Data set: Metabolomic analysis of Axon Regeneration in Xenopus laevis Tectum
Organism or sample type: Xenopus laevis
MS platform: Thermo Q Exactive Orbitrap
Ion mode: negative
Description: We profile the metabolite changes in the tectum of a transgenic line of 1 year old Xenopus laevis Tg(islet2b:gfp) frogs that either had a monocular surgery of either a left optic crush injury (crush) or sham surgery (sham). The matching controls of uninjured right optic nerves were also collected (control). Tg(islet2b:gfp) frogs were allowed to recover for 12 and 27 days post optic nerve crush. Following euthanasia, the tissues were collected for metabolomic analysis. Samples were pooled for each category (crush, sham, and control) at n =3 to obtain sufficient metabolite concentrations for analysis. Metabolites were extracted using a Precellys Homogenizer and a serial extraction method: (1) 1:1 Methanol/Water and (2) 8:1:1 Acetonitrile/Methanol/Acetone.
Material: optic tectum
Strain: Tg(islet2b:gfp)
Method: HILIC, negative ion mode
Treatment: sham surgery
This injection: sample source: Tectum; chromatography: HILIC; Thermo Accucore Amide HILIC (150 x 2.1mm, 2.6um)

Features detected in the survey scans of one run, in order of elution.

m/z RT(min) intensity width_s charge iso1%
129.0547 3.15 9.3e3 5 - -
152.0224 3.15 9.3e3 8 - -
332.9224 3.15 9.0e3 8 - -
203.8441 3.15 8.8e3 5 - -
305.9637 3.15 8.7e3 6 - -
103.0026 3.15 8.7e3 6 - -
209.0614 3.15 8.7e3 7 - -
298.9433 3.15 8.3e3 6 - -
257.0468 3.15 8.0e3 7 - -
281.0995 3.15 7.7e3 5 - -
131.0353 3.15 7.0e3 4 - -
192.0509 3.15 6.8e3 7 - -
144.0558 3.15 6.8e3 8 - -
118.9297 3.15 6.7e3 6 - -
119.9928 3.15 6.7e3 6 - -
368.0844 3.15 6.6e3 10 - -
149.0447 3.15 6.5e3 9 - -
225.8972 3.15 6.3e3 8 - -
423.2074 3.15 5.6e3 5 - -
131.9893 3.15 5.4e3 7 - -
146.9075 3.15 5.1e3 7 - -
173.0845 3.17 1.9e5 3 1 10
123.9010 3.17 1.2e5 3 - -
136.8610 3.17 8.8e4 3 - -
155.8733 3.17 5.9e4 3 - -
68.9945 3.17 5.0e4 9 - -
221.8003 3.17 4.9e4 3 - -
223.7981 3.17 4.4e4 8 - -
245.9474 3.17 4.4e4 3 - -
134.0463 3.17 3.4e4 3 - -
144.9909 3.17 3.3e4 13 - -
125.8981 3.17 3.2e4 3 - -
218.1030 3.17 3.1e4 3 - -
228.9940 3.17 2.9e4 7 - -
225.7955 3.17 2.6e4 3 - -
264.1357 3.17 2.2e4 3 - -
182.9880 3.17 1.8e4 8 - -
218.0877 3.17 1.7e4 9 - -
265.0194 3.17 1.6e4 5 - -
127.8963 3.17 1.5e4 3 - -
287.1517 3.17 1.4e4 6 - -
259.9632 3.17 1.2e4 9 - -
110.9989 3.17 1.2e4 8 - -
287.0781 3.17 1.0e4 4 - -
187.0188 3.17 9.2e3 7 - -
300.0315 3.17 8.1e3 6 - -
164.1016 3.17 7.5e3 7 - -
824.5461 3.17 7.4e3 4 - -
189.0207 3.17 7.3e3 14 - -
840.5335 3.17 7.0e3 5 - -
789.4470 3.17 6.0e3 5 - -
145.0498 3.17 5.8e3 6 - -
131.0340 3.17 5.7e3 6 - -
789.4672 3.17 5.7e3 6 - -
826.5610 3.17 5.6e3 5 - -
87.7180 3.17 5.4e3 6 - -
80.9736 3.26 1.9e5 7 - -
214.1347 3.26 1.9e5 4 - -
186.1031 3.26 1.7e5 4 - -
84.9500 3.26 6.8e4 9 - -
172.0836 3.26 5.6e4 3 - -
193.8151 3.26 5.2e4 3 - -
190.9279 3.26 4.6e4 4 - -
214.0214 3.26 3.1e4 4 - -
125.8992 3.26 2.8e4 4 - -
138.8592 3.26 2.4e4 3 - -
128.9586 3.26 2.4e4 4 - -
185.0217 3.26 2.2e4 4 - -
245.9474 3.26 2.0e4 4 - -
197.0312 3.26 1.7e4 4 - -
152.0286 3.26 1.7e4 4 - -
107.9927 3.26 1.7e4 4 - -
391.1894 3.26 1.5e4 4 - -
200.8051 3.26 1.4e4 4 - -
218.1030 3.26 1.2e4 4 - -
127.8963 3.26 1.0e4 4 - -
137.0082 3.26 9.9e3 3 - -
146.9378 3.26 9.6e3 5 - -
254.0802 3.26 9.3e3 4 - -
345.1837 3.26 9.1e3 5 - -
163.0047 3.26 7.4e3 4 - -
135.0749 3.26 7.1e3 4 - -
158.8460 3.26 5.7e3 3 - -
178.9767 3.27 3.1e4 5 - -
68.9944 3.27 2.5e4 12 - -
144.9909 3.27 2.2e4 15 - -
128.9586 3.33 2.6e4 6 - -
92.0062 3.36 4.0e4 4 - -
186.1031 3.38 1.3e5 5 - -
164.8353 3.38 2.2e4 4 - -
134.0462 3.38 1.3e4 4 - -
138.8592 3.40 1.9e4 6 - -
80.9738 3.47 1.9e5 6 - -
105.0183 3.47 1.0e5 7 - -
221.8005 3.47 1.0e5 4 - -
107.9928 3.47 3.5e4 12 - -
180.9889 3.47 6.9e3 4 - -
248.9735 3.47 6.1e3 4 - -
82.9707 3.52 1.6e5 7 - -
156.0560 3.52 8.5e4 3 - -
235.9262 3.52 6.9e4 9 - -
137.0083 3.52 5.0e4 3 - -
164.0040 3.52 4.9e4 3 - -
172.0268 3.52 3.1e4 12 - -
172.0790 3.52 2.1e4 12 - -
163.0050 3.52 2.0e4 3 - -
230.0075 3.52 1.9e4 6 - -
236.0804 3.52 1.4e4 5 - -
116.9992 3.52 1.4e4 7 - -
217.8655 3.52 1.3e4 6 - -
189.0209 3.52 1.2e4 6 - -
329.1320 3.52 9.2e3 6 - -
265.8514 3.52 8.5e3 5 - -
802.5612 3.52 8.4e3 5 - -
207.9184 3.52 7.8e3 6 - -
182.8102 3.52 7.4e3 5 - -
273.8276 3.52 6.4e3 7 - -
165.0007 3.54 1.8e5 4 - -
172.0910 3.54 1.6e5 7 - -
187.8607 3.54 1.3e5 4 - -
225.7957 3.54 1.3e5 7 - -
125.8993 3.54 1.2e5 7 - -
201.1224 3.54 1.1e5 8 - -
170.8703 3.54 1.0e5 7 - -
231.9318 3.54 9.9e4 8 - -
245.9476 3.54 9.0e4 7 - -
125.8982 3.54 8.1e4 8 - -
178.8151 3.54 7.7e4 4 - -
176.8168 3.54 7.6e4 8 - -
345.1840 3.54 7.6e4 7 - -
146.9379 3.54 7.3e4 8 - -
234.9877 3.54 7.1e4 8 - -
172.8673 3.54 5.5e4 7 - -
135.0749 3.54 4.7e4 12 - -
134.0463 3.54 4.7e4 8 - -
214.0217 3.54 4.3e4 9 - -
144.9910 3.54 4.1e4 7 - -
182.8963 3.54 4.0e4 7 - -
127.8964 3.54 3.7e4 8 - -
206.0127 3.54 3.5e4 7 - -
383.1577 3.54 3.2e4 9 - -
172.0737 3.54 3.0e4 4 - -
172.1003 3.54 3.0e4 8 - -
136.9089 3.54 2.4e4 14 - -
102.9557 3.54 2.4e4 9 - -
321.1032 3.54 2.3e4 6 - -
249.0996 3.54 2.1e4 9 - -
105.9594 3.54 1.9e4 9 - -
179.9024 3.54 1.8e4 9 - -
119.9929 3.54 1.6e4 10 - -
103.0027 3.54 1.5e4 3 - -
222.8300 3.54 1.4e4 3 - -
179.8399 3.54 1.4e4 8 - -
180.0522 3.54 1.4e4 5 - -
98.9058 3.54 1.3e4 3 - -
236.9849 3.54 1.3e4 4 - -
215.8685 3.54 1.2e4 3 - -
265.0195 3.54 1.1e4 3 - -
131.0354 3.54 1.0e4 3 - -
258.9851 3.54 9.7e3 3 - -
220.8144 3.54 9.0e3 3 - -
104.9529 3.54 8.8e3 5 - -
339.2006 3.54 8.7e3 3 - -
111.0190 3.54 6.2e3 4 - -
172.0275 3.55 5.0e4 8 - -
129.9749 3.55 3.4e4 7 - -
91.0076 3.55 3.0e4 6 - -
422.2313 3.55 2.7e4 6 - -
172.0989 3.55 2.1e4 7 - -
146.9076 3.55 1.7e4 12 - -
178.9767 3.57 1.5e5 9 - -
228.9941 3.59 7.3e4 7 - -
144.9909 3.59 6.4e4 8 - -
352.0731 3.59 6.1e4 5 1 24
88.0028 3.59 5.0e4 8 - -
250.1119 3.59 5.0e4 7 - -
298.0968 3.59 4.5e4 10 - -
197.0314 3.59 4.3e4 6 - -
87.7165 3.59 4.3e4 5 - -
164.0041 3.59 3.8e4 6 - -
259.9633 3.59 3.6e4 6 - -
267.9535 3.59 3.3e4 8 - -
268.1825 3.59 2.9e4 5 - -
153.9915 3.59 2.6e4 6 - -
284.0812 3.59 2.5e4 8 - -
87.7178 3.59 2.5e4 5 - -
110.9990 3.59 2.3e4 9 - -
87.7210 3.59 2.3e4 5 - -
129.0548 3.59 2.3e4 8 - -
311.1692 3.59 1.7e4 7 - -
262.9764 3.59 1.5e4 7 - -
850.5617 3.59 1.4e4 8 - -
224.9826 3.59 1.1e4 9 - -
257.8195 3.61 1.8e5 8 - -
391.1895 3.61 1.7e5 3 1 23
255.8224 3.61 1.6e5 8 - -
128.9587 3.61 1.5e5 8 - -
187.8605 3.61 1.5e5 4 - -
212.9790 3.61 1.5e5 8 - -
381.1607 3.61 1.4e5 3 - -
421.2273 3.61 1.3e5 4 - -
180.8991 3.61 1.3e5 8 - -
219.0907 3.61 1.1e5 7 - -
209.8335 3.61 1.1e5 3 - -
107.9927 3.61 1.0e5 4 - -
189.8576 3.61 1.0e5 4 - -
135.9701 3.61 8.8e4 8 - -
180.9726 3.61 8.6e4 3 - -
158.8460 3.61 8.6e4 7 - -
259.8164 3.61 8.5e4 4 - -
328.1283 3.61 8.1e4 4 - -
386.0753 3.61 7.8e4 3 - -
244.9855 3.61 7.6e4 10 - -
336.0783 3.61 6.5e4 8 - -
157.8702 3.61 6.3e4 4 - -
264.1357 3.61 6.0e4 4 - -
177.8442 3.61 5.7e4 6 - -
166.8326 3.61 5.4e4 9 - -
126.9350 3.61 5.2e4 7 - -
248.9608 3.61 5.1e4 12 - -
92.0066 3.61 5.1e4 4 - -
118.0136 3.61 4.8e4 9 - -
191.0000 3.61 4.5e4 6 - -
293.1764 3.61 4.4e4 8 - -
236.0961 3.61 4.3e4 5 - -
776.5463 3.61 4.3e4 12 1 59
75.0075 3.61 4.0e4 4 - -
182.9881 3.61 3.8e4 8 - -
142.8958 3.61 3.8e4 8 - -
222.0803 3.61 3.7e4 8 - -
249.9422 3.61 3.5e4 9 - -
118.0037 3.61 3.4e4 5 - -
194.9883 3.61 3.3e4 15 - -
418.0816 3.61 3.2e4 3 - -
325.1849 3.61 3.1e4 9 - -
314.1128 3.61 3.1e4 10 - -
243.7555 3.61 2.8e4 6 - -
287.0784 3.61 2.7e4 4 - -
182.0220 3.61 2.3e4 9 - -
224.8034 3.61 2.3e4 8 - -
191.9315 3.61 2.0e4 12 - -
150.0024 3.61 1.8e4 10 - -
265.1483 3.61 1.7e4 7 - -
298.9434 3.61 1.7e4 10 - -
92.9737 3.61 1.5e4 9 - -
144.0559 3.61 1.3e4 7 - -
208.9875 3.62 8.6e3 9 - -
248.9733 3.66 7.4e3 9 - -
134.0463 3.67 6.3e4 3 - -
158.8460 3.67 5.6e4 5 - -
391.1898 3.74 1.4e5 6 - -
107.9928 3.74 1.0e5 5 - -
259.8166 3.76 2.0e5 9 - -
128.9587 3.76 2.0e5 3 - -
135.9702 3.76 1.9e5 4 - -
260.1410 3.76 1.9e5 4 - -
125.8982 3.76 1.8e5 5 - -
68.9945 3.76 1.6e5 4 - -
176.8169 3.76 1.6e5 4 - -
172.8673 3.76 1.5e5 4 - -
113.9880 3.76 1.5e5 4 - -
172.0273 3.76 1.4e5 7 - -
264.1359 3.76 1.3e5 5 - -
126.9350 3.76 1.2e5 4 - -
228.9942 3.76 9.3e4 4 - -
128.9321 3.76 8.8e4 7 - -
235.9262 3.76 8.7e4 4 - -
182.8963 3.76 7.6e4 12 - -
776.5463 3.76 4.9e4 3 - -
314.1128 3.76 2.2e4 4 - -
138.8586 3.78 6.8e4 7 - -
137.0080 3.80 1.0e5 7 - -
500.2791 3.85 2.0e5 4 - -
180.8991 3.85 1.8e5 4 - -
293.1765 3.85 1.8e5 4 - -
264.1358 3.85 1.7e5 4 - -
172.8673 3.85 1.6e5 5 - -
118.0135 3.85 1.5e5 4 - -
157.8704 3.85 1.5e5 4 - -
176.8168 3.85 1.5e5 4 - -
219.0907 3.85 1.5e5 3 - -
84.0079 3.85 1.5e5 4 - -
244.9855 3.85 1.4e5 4 - -
144.9909 3.85 1.4e5 4 - -
612.3316 3.85 1.4e5 5 - -
159.8687 3.85 1.3e5 5 - -
203.7989 3.85 1.3e5 5 - -
206.0125 3.85 1.3e5 5 - -
287.1519 3.85 1.2e5 8 - -
228.9940 3.85 1.2e5 4 - -
142.8958 3.85 1.2e5 7 - -
107.9927 3.85 9.5e4 6 - -
381.1605 3.85 9.5e4 4 - -
191.8547 3.85 9.5e4 8 - -
194.9883 3.85 9.4e4 3 - -
498.2634 3.85 9.3e4 7 - -
878.4988 3.85 8.9e4 6 - -
182.9880 3.85 8.7e4 7 - -
139.0011 3.85 8.6e4 4 - -
328.1286 3.85 8.3e4 8 - -
87.7166 3.85 7.5e4 5 - -
121.0285 3.85 6.8e4 5 - -
259.9633 3.85 6.6e4 10 - -
249.9422 3.85 6.5e4 7 - -
386.0754 3.85 6.3e4 8 - -
222.0803 3.85 6.1e4 7 - -
344.9796 3.85 4.2e4 14 - -
789.4487 3.87 1.1e5 5 - -
87.7153 3.87 6.7e4 7 - -
789.4298 3.87 5.4e4 7 - -
87.7140 3.87 3.7e4 9 - -
178.9767 3.88 1.4e5 16 - -
84.9894 3.88 2.2e4 9 - -
156.0555 4.01 1.1e5 4 - -
500.2789 4.01 1.1e5 18 - -
586.3159 4.01 5.9e4 5 - -
225.7957 4.04 1.5e5 6 - -
264.1356 4.04 1.1e5 10 - -
191.8546 4.04 1.0e5 12 - -
127.8963 4.04 8.2e4 9 - -
91.4917 4.04 6.5e4 6 - -
223.7982 4.06 1.8e5 9 - -
612.3313 4.06 1.7e5 8 - -
158.9778 4.06 1.5e5 15 - -
156.0556 4.06 1.3e5 5 - -
181.0361 4.06 1.3e5 20 - -
267.0738 4.06 1.1e5 13 - -
776.5462 4.06 9.6e4 9 - -
87.7189 4.06 9.5e4 8 - -
191.9306 4.06 8.7e4 4 - -
87.7170 4.06 8.3e4 12 - -
87.7179 4.06 8.2e4 12 - -
91.4905 4.06 7.2e4 19 - -
142.8957 4.06 7.0e4 7 - -
588.3312 4.06 6.9e4 7 - -
197.3712 4.06 5.2e4 6 - -
125.8981 4.08 1.4e5 21 - -
87.7203 4.08 1.1e5 15 - -
804.5771 4.08 1.1e5 9 - -
498.2633 4.08 8.9e4 7 - -
90.5180 4.08 7.2e4 12 - -
878.4983 4.08 6.9e4 7 - -
325.1847 4.08 6.5e4 16 - -
212.9789 4.09 1.9e5 13 - -
140.9851 4.09 1.9e5 18 - -
157.8716 4.09 1.7e5 9 - -
789.4553 4.09 1.4e5 13 - -
293.1762 4.09 1.0e5 14 - -
182.9880 4.09 7.8e4 9 - -
146.0450 4.09 6.4e4 15 - -
105.0175 4.11 2.0e5 9 - -
87.7204 4.11 1.4e5 17 - -
111.0189 4.11 1.3e5 50 - -
249.9418 4.11 7.6e4 7 - -
219.0904 4.13 8.2e4 22 - -
194.9881 4.13 7.4e4 12 - -
145.9408 4.15 2.0e5 16 - -
421.2272 4.15 2.0e5 10 - -
126.0299 4.15 9.6e4 4 - -
87.0075 4.16 1.9e5 46 - -
135.0290 4.16 1.6e5 15 - -
137.0905 4.16 1.2e5 23 - -
159.8444 4.16 1.2e5 17 - -
195.0505 4.16 1.0e5 16 - -
138.0187 4.16 7.4e4 45 - -
70.6182 4.16 3.5e4 7 - -
131.0703 4.18 5.7e4 8 - -
203.7987 4.20 1.9e5 10 - -
244.9855 4.20 1.4e5 20 - -
116.0342 4.20 1.3e5 16 - -
94.9894 4.20 1.2e5 13 - -
90.9905 4.22 1.8e5 10 - -
90.9328 4.22 1.3e5 32 - -
87.7220 4.22 1.2e5 28 - -
87.7189 4.22 8.4e4 26 - -
209.0613 4.23 1.4e5 12 - -
383.1575 4.23 7.7e4 20 - -
81.9770 4.25 1.6e5 12 - -
160.0221 4.25 9.3e4 21 - -
162.8417 4.25 6.3e4 10 - -
121.0132 4.27 1.8e5 40 - -
87.7211 4.27 1.2e5 25 - -
256.8221 4.27 8.4e4 12 - -
181.8369 4.29 2.0e5 10 - -
215.8683 4.29 1.8e5 14 - -
157.8623 4.29 1.6e5 21 - -
159.8593 4.29 1.3e5 9 - -
196.8423 4.29 1.1e5 7 - -
172.0931 4.29 1.0e5 17 - -
197.8002 4.29 8.2e4 8 - -
238.0930 4.29 8.0e4 15 - -
126.9794 4.29 6.3e4 26 - -
164.8381 4.29 6.2e4 7 - -
789.4730 4.30 1.2e5 34 - -
117.0546 4.30 9.3e4 50 - -
131.0340 4.32 1.6e5 43 - -
144.9909 4.32 1.2e5 36 - -
192.0509 4.32 1.1e5 50 - -
128.0172 4.32 9.8e4 30 - -
128.9320 4.32 9.6e4 22 - -
